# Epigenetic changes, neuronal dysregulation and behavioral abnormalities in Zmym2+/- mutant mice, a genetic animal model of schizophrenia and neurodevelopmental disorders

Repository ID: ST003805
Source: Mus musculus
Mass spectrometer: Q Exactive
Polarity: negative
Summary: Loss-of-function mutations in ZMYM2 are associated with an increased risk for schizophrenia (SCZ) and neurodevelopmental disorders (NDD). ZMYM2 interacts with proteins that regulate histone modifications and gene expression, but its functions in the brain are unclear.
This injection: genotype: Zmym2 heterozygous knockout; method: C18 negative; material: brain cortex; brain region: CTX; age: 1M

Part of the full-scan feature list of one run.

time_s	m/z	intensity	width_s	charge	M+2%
46	379.099	1.1e6	1	-	-
46	550.164	1.1e6	2	-	-
46	298.023	8.8e5	1	-	-
46	411.982	8.0e5	2	-	-
46	296.037	7.6e5	2	-	-
46	404.042	7.4e5	2	-	-
46	664.098	7.3e5	1	-	-
46	189.057	6.6e5	1	-	-
46	615.067	6.6e5	1	-	-
46	279.038	6.5e5	1	-	-
46	265.019	6.2e5	1	-	-
46	279.026	6.2e5	2	-	-
46	740.081	5.2e5	1	-	-
46	157.036	5.0e5	2	-	-
46	387.085	3.6e5	1	-	-
46	511.142	2.7e6	1	-	-
46	441.089	2.5e6	1	-	-
46	327.056	2.5e6	2	-	-
46	300.039	2.5e6	1	-	-
46	471.069	2.4e6	2	1	-
46	226.996	2.1e6	2	-	-
46	289.067	1.4e6	4	-	-
46	136.028	1.0e6	2	-	-
46	334.045	9.3e5	2	-	-
46	228.993	8.8e5	1	-	-
46	354.061	8.5e5	5	-	-
46	243.956	7.9e5	1	-	-
46	803.233	6.7e5	1	-	-
46	314.028	5.6e5	1	-	-
46	343.090	5.3e5	2	-	-
46	92.025	4.4e5	1	-	-
46	490.149	4.1e5	1	-	-
46	663.024	3.1e5	2	-	-
46	247.063	3.1e5	2	-	-
47	281.051	2.9e6	1	-	-
47	428.097	2.3e6	1	-	-
47	152.002	2.0e6	2	-	-
47	333.093	2.0e6	1	-	-
47	509.050	1.8e6	1	-	-
47	795.183	1.7e6	1	-	-
47	263.040	1.6e6	1	-	-
47	71.013	1.5e6	2	-	-
47	108.020	1.5e6	2	-	-
47	145.014	1.5e6	3	-	-
47	140.986	1.4e6	7	-	-
47	350.072	1.4e6	2	-	-
47	112.988	1.3e6	2	-	-
47	279.052	1.3e6	2	-	-
47	536.067	1.2e6	3	-	-
47	167.997	1.0e6	5	-	-
47	328.931	9.1e5	2	-	-
47	236.023	8.1e5	2	-	-
47	283.068	7.9e5	2	-	-
47	415.102	7.6e5	1	-	-
47	309.046	6.8e5	1	-	-
47	357.068	6.7e5	2	-	-
47	272.088	6.7e5	3	-	-
47	83.013	6.3e5	2	-	-
47	614.140	5.8e5	4	-	-
47	189.004	5.5e5	3	-	-
47	396.115	5.2e5	1	-	-
47	152.023	5.1e5	1	-	-
47	272.045	5.1e5	1	-	-
47	119.035	4.7e5	2	-	-
47	161.009	3.0e5	2	-	-
47	560.139	2.7e6	3	1	-
47	258.038	2.1e6	3	-	-
47	406.018	2.1e6	1	-	-
47	321.064	1.8e6	3	-	-
47	503.090	1.7e6	1	-	-
47	243.966	1.7e6	1	-	-
47	380.061	1.7e6	1	-	-
47	232.051	1.6e6	2	-	-
47	566.105	1.4e6	1	1	-
47	414.047	1.0e6	2	-	-
47	648.140	1.0e6	1	-	-
47	385.068	8.9e5	1	-	-
47	366.067	8.6e5	2	-	-
47	291.052	7.0e5	2	-	-
47	170.045	6.7e5	2	-	-
47	444.057	6.4e5	2	-	-
47	409.080	5.9e5	1	-	-
47	372.104	5.7e5	1	-	-
47	111.020	1.9e6	3	-	-
47	253.050	1.9e6	3	-	-
47	317.031	1.8e6	1	-	-
47	463.027	1.7e6	1	-	-
47	444.032	1.4e6	2	-	-
47	249.003	1.3e6	2	-	-
47	239.034	1.1e6	3	-	-
47	375.037	1.0e6	2	-	-
47	483.145	8.9e5	1	-	-
47	124.988	7.6e5	2	-	-
47	307.047	7.5e5	2	-	-
47	347.059	5.7e5	2	-	-
47	273.966	5.4e5	4	-	-
47	443.074	2.6e6	1	-	-
47	273.001	2.5e6	5	-	-
47	482.013	2.1e6	2	-	-
47	417.937	2.1e6	3	-	-
47	579.990	2.0e6	2	-	-
47	335.042	2.0e6	2	-	-
47	319.960	1.9e6	2	-	-
47	276.040	1.7e6	2	-	-
47	476.092	1.6e6	3	-	-
47	644.065	1.4e6	1	-	-
47	288.040	1.2e6	2	-	-
47	233.007	1.1e6	2	-	-
47	290.087	1.1e6	3	-	-
47	272.991	1.0e6	2	-	-
47	332.030	9.2e5	2	-	-
47	364.056	9.1e5	1	-	-
47	426.908	6.5e5	3	-	-
47	598.138	6.5e5	1	-	-
47	72.993	5.4e5	3	-	-
47	561.003	4.5e5	1	-	-
48	504.051	2.6e6	2	-	-
48	379.068	2.3e6	2	-	-
48	405.047	2.2e6	2	-	-
48	362.050	2.2e6	3	-	-
48	422.061	1.3e6	2	-	-
48	593.087	1.2e6	2	-	-
48	178.965	1.2e6	3	-	-
48	336.015	1.2e6	3	-	-
48	515.913	1.1e6	2	-	-
48	604.068	1.1e6	6	-	-
48	538.116	1.1e6	3	-	-
48	305.032	1.0e6	1	-	-
48	602.028	9.6e5	2	-	-
48	302.099	9.5e5	2	-	-
48	351.037	9.1e5	2	-	-
48	390.035	8.2e5	2	-	-
48	354.026	8.1e5	3	-	-
48	475.988	6.0e5	3	-	-
48	579.072	2.9e6	2	-	-
48	447.817	2.8e6	2	-	-
48	617.027	2.7e6	2	-	-
48	662.155	2.2e6	3	1	-
48	437.073	2.2e6	2	-	-
48	112.040	2.1e6	3	-	-
48	138.970	2.0e6	3	-	-
48	163.024	1.9e6	3	-	-
48	175.037	1.9e6	3	-	-
48	220.976	1.8e6	3	-	-
48	307.007	1.8e6	2	-	-
48	240.051	1.6e6	3	-	-
48	580.092	1.4e6	2	-	-
48	178.940	1.3e6	2	-	-
48	541.032	1.2e6	3	-	-
48	166.965	1.0e6	3	-	-
48	779.081	9.9e5	2	-	-
48	748.906	9.8e5	2	-	-
48	672.910	9.6e5	3	-	-
48	188.986	9.2e5	4	-	-
48	388.065	9.1e5	3	-	-
48	484.985	8.4e5	2	-	-
48	130.998	8.4e5	8	-	-
48	261.037	7.8e5	4	-	-
48	666.104	7.7e5	2	-	-
48	271.057	7.4e5	2	-	-
48	349.840	7.1e5	2	-	-
48	491.058	6.1e5	2	-	-
48	462.961	5.5e5	1	-	-
48	388.878	5.3e5	2	-	-
48	173.734	4.5e5	3	-	-
48	241.011	2.8e6	2	-	-
48	188.056	2.6e6	3	-	-
48	586.852	2.6e6	2	-	-
48	236.971	2.5e6	3	-	-
48	398.885	2.5e6	1	-	-
48	609.869	1.9e6	2	-	-
48	409.042	1.9e6	2	-	-
48	443.811	1.9e6	3	-	-
48	210.991	1.8e6	3	-	-
48	715.004	1.8e6	2	-	-
48	205.035	1.6e6	3	-	-
48	222.955	1.6e6	2	-	-
48	639.009	1.5e6	2	-	-
48	599.016	1.4e6	3	-	-
48	499.036	1.4e6	2	-	-
48	240.965	1.3e6	3	-	-
48	80.963	1.3e6	2	-	-
48	223.001	1.3e6	3	-	-
48	268.960	1.2e6	2	-	-
48	212.971	1.2e6	3	-	-
48	330.879	1.1e6	3	-	-
48	382.100	1.1e6	3	-	-
48	522.941	1.1e6	2	-	-
48	295.985	1.1e6	1	-	-
48	624.800	1.0e6	3	-	-
48	431.036	9.5e5	3	-	-
48	161.045	8.5e5	4	-	-
48	590.904	8.3e5	4	-	-
48	593.122	8.2e5	3	-	-
48	597.013	8.0e5	2	-	-
48	480.076	7.4e5	2	-	-
48	418.039	7.4e5	1	-	-
48	116.007	7.2e5	3	-	-
48	605.863	6.6e5	2	-	-
48	496.002	6.4e5	2	-	-
48	91.028	6.3e5	3	-	-
48	521.968	6.2e5	2	-	-
48	357.992	6.0e5	3	-	-
48	329.003	5.9e5	2	-	-
48	206.960	5.9e5	2	-	-
48	496.862	5.7e5	2	-	-
48	622.077	5.6e5	2	-	-
48	174.349	5.6e5	4	-	-
48	182.976	3.2e5	2	-	-
49	424.965	2.5e6	2	-	-
49	417.020	2.2e6	2	1	-
49	242.981	1.6e6	2	-	-
49	473.080	1.6e6	3	-	-
49	639.764	1.2e6	2	-	-
49	162.970	1.2e6	3	-	-
49	252.965	1.0e6	2	-	-
49	85.029	9.7e5	6	-	-
49	344.038	9.3e5	2	-	-
49	250.950	9.2e5	3	-	-
49	268.982	9.2e5	2	-	-
49	294.028	9.1e5	2	-	-
49	492.931	8.5e5	2	-	-
49	94.981	8.2e5	2	-	-
49	80.965	7.5e5	2	-	-
49	469.059	7.3e5	3	-	-
49	703.840	7.2e5	2	-	-
49	164.986	6.7e5	2	-	-
49	507.886	5.6e5	4	-	-
49	533.101	2.9e6	2	-	-
49	459.030	2.3e6	3	-	-
49	650.928	2.3e6	2	-	-
49	445.016	2.3e6	3	-	-
49	273.038	1.9e6	3	-	-
49	541.787	1.3e6	2	-	-
49	349.054	1.3e6	4	-	-
49	447.030	1.3e6	2	-	-
49	736.986	1.2e6	2	-	-
49	462.921	8.7e5	2	-	-
49	436.965	8.4e5	2	-	-
49	428.856	8.3e5	2	-	-
49	801.817	7.9e5	2	-	-
49	587.017	7.8e5	2	-	-
49	134.976	7.0e5	3	-	-
49	270.977	6.9e5	2	-	-
49	475.096	6.8e5	2	-	-
49	286.971	6.3e5	4	-	-
49	286.056	6.3e5	2	-	-
49	92.227	6.0e5	3	-	-
49	110.025	5.7e5	4	-	-
49	248.973	5.5e5	4	-	-
49	501.040	4.7e5	2	-	-
49	129.472	4.5e5	2	-	-
49	75.329	4.4e5	2	-	-
49	154.975	4.0e5	4	-	-
49	282.962	3.8e5	3	-	-
49	172.991	2.2e6	4	-	-
49	226.986	1.8e6	3	-	-
49	294.927	1.4e6	2	-	-
49	186.964	9.6e5	3	-	-
49	608.834	8.2e5	2	-	-
49	688.877	7.5e5	3	-	-
49	198.971	7.5e5	3	-	-
49	786.855	7.1e5	2	-	-
49	337.853	6.3e5	2	-	-
49	282.038	5.6e5	2	-	-
49	97.959	5.4e5	3	-	-
49	770.888	5.3e5	2	-	-
49	510.858	1.5e6	3	-	-
49	526.822	1.4e6	3	-	-
49	98.964	5.8e5	4	-	-
49	195.950	5.2e5	2	-	-
49	414.858	3.1e5	2	-	-
50	198.917	1.8e6	5	-	-
50	588.073	1.1e6	4	-	-
50	168.981	6.3e5	3	-	-
50	232.902	3.3e5	2	-	-
50	174.013	8.9e5	5	-	-
50	144.002	6.4e5	2	-	-
50	532.840	5.8e5	3	-	-
50	694.893	5.1e5	2	-	-
50	423.042	4.7e5	2	-	-
50	238.891	2.5e6	2	-	-
50	293.999	1.3e6	2	-	-
50	124.988	9.0e5	2	-	-
50	434.864	7.4e5	3	-	-
50	140.012	6.6e5	3	-	-
50	350.072	6.2e5	1	-	-
50	189.004	5.7e5	2	-	-
50	452.052	5.2e5	2	-	-
50	370.978	4.6e5	1	-	-
50	183.886	4.2e5	2	-	-
50	391.976	4.1e5	2	-	-
50	406.019	3.7e5	2	-	-
50	237.988	3.5e5	3	-	-
50	556.923	3.2e5	3	-	-
50	425.080	2.9e6	3	1	11
50	445.052	2.1e6	2	-	-
50	99.009	1.9e6	3	-	-
50	288.987	1.2e6	5	-	-
50	254.015	1.1e6	2	-	-
50	112.988	1.0e6	2	-	-
50	345.022	9.4e5	2	-	-
50	216.919	6.3e5	3	-	-
50	523.056	5.3e5	3	-	-
50	290.000	5.0e5	2	-	-
50	478.871	4.8e5	2	-	-
50	378.971	3.8e5	4	-	-
51	226.996	8.2e5	2	-	-
51	243.966	5.5e5	3	-	-
51	265.020	4.3e5	1	-	-
51	329.060	3.9e5	2	-	-
51	308.062	2.9e5	1	-	-
51	324.057	2.7e6	2	-	-
51	426.035	7.5e5	1	-	-
51	395.047	7.3e5	2	-	-
51	297.070	6.2e5	2	-	-
51	380.895	6.0e5	2	-	-
51	502.029	3.7e5	3	-	-
51	582.073	3.6e5	1	-	-
51	229.046	3.6e5	2	-	-
51	236.004	3.5e5	1	-	-
51	293.044	3.4e5	2	-	-
51	404.054	1.7e6	2	-	-
51	373.065	1.5e6	2	1	-
51	287.049	1.2e6	2	-	-
51	254.034	9.8e5	2	-	-
51	327.056	7.7e5	1	-	-
51	257.077	7.4e5	2	-	-
51	373.054	7.4e5	2	-	-
51	633.125	6.4e5	2	-	-
51	260.088	5.9e5	2	-	-
51	431.090	4.9e5	2	-	-
51	185.056	4.9e5	2	-	-
51	414.041	4.4e5	2	-	-
51	279.052	4.2e5	1	-	-
51	338.066	4.1e5	3	-	-
51	328.058	4.0e5	2	-	-
51	365.930	3.7e5	2	-	-
51	233.077	3.6e5	1	-	-
51	493.023	3.0e5	2	-	-
51	709.119	2.7e6	2	1	19
51	322.044	2.1e6	2	1	-
51	251.989	2.1e6	2	-	-
51	165.040	2.1e6	2	-	-
51	566.105	1.9e6	2	1	-
51	535.117	1.7e6	2	1	-
51	261.072	1.1e6	3	-	-
51	404.043	1.1e6	2	-	-
51	233.047	1.1e6	1	-	-
51	304.078	9.9e5	2	-	-
51	392.059	8.7e5	2	-	-
51	281.051	8.7e5	2	-	-
51	420.021	8.3e5	2	-	-
51	288.083	7.6e5	2	-	-
51	536.094	6.9e5	2	-	-
51	263.040	6.9e5	2	-	-
51	404.130	6.9e5	2	-	-
51	75.008	6.8e5	3	-	-
51	247.056	6.5e5	2	-	-
51	203.067	6.0e5	2	-	-
51	304.060	5.6e5	2	-	-
51	368.059	5.4e5	2	-	-
51	807.098	5.1e5	2	-	-
51	829.079	4.5e5	1	-	-
51	145.062	4.4e5	3	-	-
51	263.070	4.1e5	2	-	-
51	302.028	3.5e5	2	-	-
52	187.041	1.2e6	2	-	-
52	233.006	9.7e5	2	-	-
52	105.019	9.4e5	2	-	-
52	272.088	9.1e5	2	-	-
52	187.072	8.3e5	2	-	-
52	445.086	7.4e5	2	-	-
52	217.082	5.9e5	2	-	-
52	119.035	5.6e5	3	-	-
52	236.023	5.5e5	3	-	-
52	336.887	5.3e5	3	-	-
52	372.081	4.0e5	2	-	-
52	376.099	3.3e5	2	-	-
52	731.102	3.2e5	2	-	-
52	318.094	3.2e5	2	-	-
52	256.093	3.0e5	1	-	-
52	370.002	2.9e5	3	-	-
52	476.074	6.6e5	2	-	-
52	505.106	5.4e5	3	-	-
52	302.099	4.6e5	3	-	-
52	268.915	3.6e5	2	-	-
52	186.045	3.5e5	2	-	-
53	406.065	1.9e6	1	-	-
53	293.999	1.4e6	2	-	-
53	188.056	1.4e6	3	-	-
53	614.142	9.7e5	3	-	-
53	401.049	8.2e5	2	-	-
53	231.032	8.2e5	2	-	-
53	184.007	5.2e5	5	-	-
53	526.034	3.6e5	1	-	-
53	566.049	9.8e5	7	-	-
53	213.078	7.8e5	5	-	-
53	273.966	6.8e5	2	-	-
53	391.976	4.4e5	1	-	-
